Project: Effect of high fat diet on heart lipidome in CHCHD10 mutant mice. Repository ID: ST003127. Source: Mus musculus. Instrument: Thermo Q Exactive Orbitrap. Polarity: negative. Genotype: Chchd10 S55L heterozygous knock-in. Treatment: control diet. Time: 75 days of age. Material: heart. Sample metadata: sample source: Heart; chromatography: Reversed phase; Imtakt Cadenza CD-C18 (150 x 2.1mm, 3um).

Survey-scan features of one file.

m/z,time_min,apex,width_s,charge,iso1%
831.5322,20.87,5.1e4,5,-,-
848.5812,20.89,1.3e5,12,-,-
1035.6242,20.89,9.9e4,13,1,67
807.6113,20.91,2.5e5,11,1,36
983.6110,20.91,9.6e4,14,-,-
798.5632,20.91,7.9e4,13,1,54
1052.6141,20.91,6.0e4,12,1,58
984.6258,20.93,1.9e5,14,1,53
906.6097,20.93,9.8e4,15,1,45
839.5570,20.93,9.7e4,12,-,-
957.6057,20.93,8.1e4,14,1,59
792.5928,20.93,6.7e4,11,1,65
779.3939,20.93,5.9e4,5,-,-
629.5486,20.95,5.4e5,8,1,39
822.5661,20.95,1.7e5,11,1,57
933.6296,20.95,1.1e5,15,1,54
849.5891,20.95,7.0e4,9,-,-
954.6439,20.95,6.6e4,14,1,55
604.5260,20.95,5.5e4,7,-,-
1211.7492,20.99,5.0e5,28,1,71
769.6244,21.01,2.6e5,11,1,56
1031.7343,21.01,1.8e5,11,1,52
1279.7360,21.01,8.3e4,19,1,76
1296.7269,21.01,6.3e4,17,1,82
1463.9606,21.01,5.7e4,22,-,-
723.5796,21.01,5.5e4,11,1,51
959.6456,21.01,5.5e4,12,-,-
866.5920,21.05,8.8e4,14,-,-
946.6923,21.05,4.9e4,7,-,-
798.6033,21.07,5.1e5,11,1,52
848.6183,21.07,2.0e5,9,1,46
692.5455,21.07,1.7e5,8,1,46
835.5834,21.07,9.4e4,9,1,52
578.5514,21.07,8.2e4,7,1,37
867.5925,21.07,8.0e4,9,-,-
737.5954,21.07,5.8e4,19,-,-
824.5774,21.07,5.8e4,13,-,-
708.6166,21.07,5.8e4,8,-,-
756.5917,21.09,5.7e5,12,1,47
814.5593,21.09,3.9e5,9,1,47
676.5894,21.09,3.7e5,18,1,48
693.5797,21.09,2.7e5,22,1,51
857.5664,21.09,2.7e5,11,1,45
831.5525,21.09,2.0e5,11,1,52
872.5805,21.09,1.5e5,9,1,50
656.5854,21.09,1.4e5,19,1,49
908.5624,21.09,1.4e5,11,1,49
673.5744,21.09,1.3e5,17,-,-
726.5819,21.09,8.9e4,9,1,54
666.5610,21.09,8.8e4,22,-,-
889.5704,21.09,8.8e4,9,-,-
809.5687,21.09,8.7e4,9,1,63
925.5522,21.09,7.6e4,9,1,47
1241.7964,21.09,6.1e4,24,-,-
1036.7529,21.09,5.0e4,7,-,-
840.5754,21.11,4.7e5,12,1,54
907.6948,21.11,1.8e5,12,1,58
743.6083,21.11,1.6e5,9,1,48
882.5456,21.11,1.0e5,9,1,52
750.6367,21.11,8.0e4,9,1,53
889.7447,21.11,7.8e4,8,1,59
877.6858,21.11,7.8e4,7,-,-
899.5372,21.11,7.2e4,9,1,47
1464.9643,21.11,6.4e4,15,-,-
1004.7272,21.13,5.1e5,11,1,63
830.5438,21.13,8.6e4,11,-,-
875.7282,21.13,7.2e4,9,1,50
944.6680,21.13,7.1e4,11,1,51
723.5362,21.15,5.9e5,9,1,49
822.6033,21.15,5.4e5,9,1,51
1180.7948,21.15,1.8e5,8,1,70
563.5511,21.15,1.5e5,9,1,36
1021.7179,21.15,9.7e4,9,1,54
1203.7837,21.15,9.2e4,11,1,74
727.5449,21.15,7.9e4,12,-,-
865.5706,21.15,7.7e4,9,-,-
1072.7146,21.15,7.5e4,9,1,63
674.5780,21.15,7.1e4,17,-,-
703.5688,21.15,6.1e4,18,-,-
843.5903,21.15,5.4e4,22,-,-
896.6771,21.15,5.4e4,15,1,65
871.6626,21.17,4.0e5,11,1,65
718.5624,21.17,1.7e5,11,-,-
848.5820,21.17,1.3e5,8,1,56
1081.7489,21.17,8.5e4,15,-,-
709.5519,21.17,8.1e4,9,1,53
604.5666,21.17,7.7e4,9,1,41
1242.8011,21.17,5.2e4,19,-,-
844.6466,21.19,3.0e5,9,-,-
922.6599,21.19,1.8e5,8,1,64
742.5768,21.19,1.3e5,12,1,34
939.6841,21.19,9.3e4,16,1,48
928.6815,21.19,8.4e4,13,-,-
871.6941,21.21,5.7e5,14,1,47
716.5609,21.21,6.2e4,9,1,42
763.6106,21.21,4.9e4,15,-,-
824.6170,21.23,1.7e5,12,1,39
850.6654,21.23,1.4e5,11,1,61
823.6468,21.23,5.5e4,14,-,-
877.7056,21.25,2.0e5,11,1,61
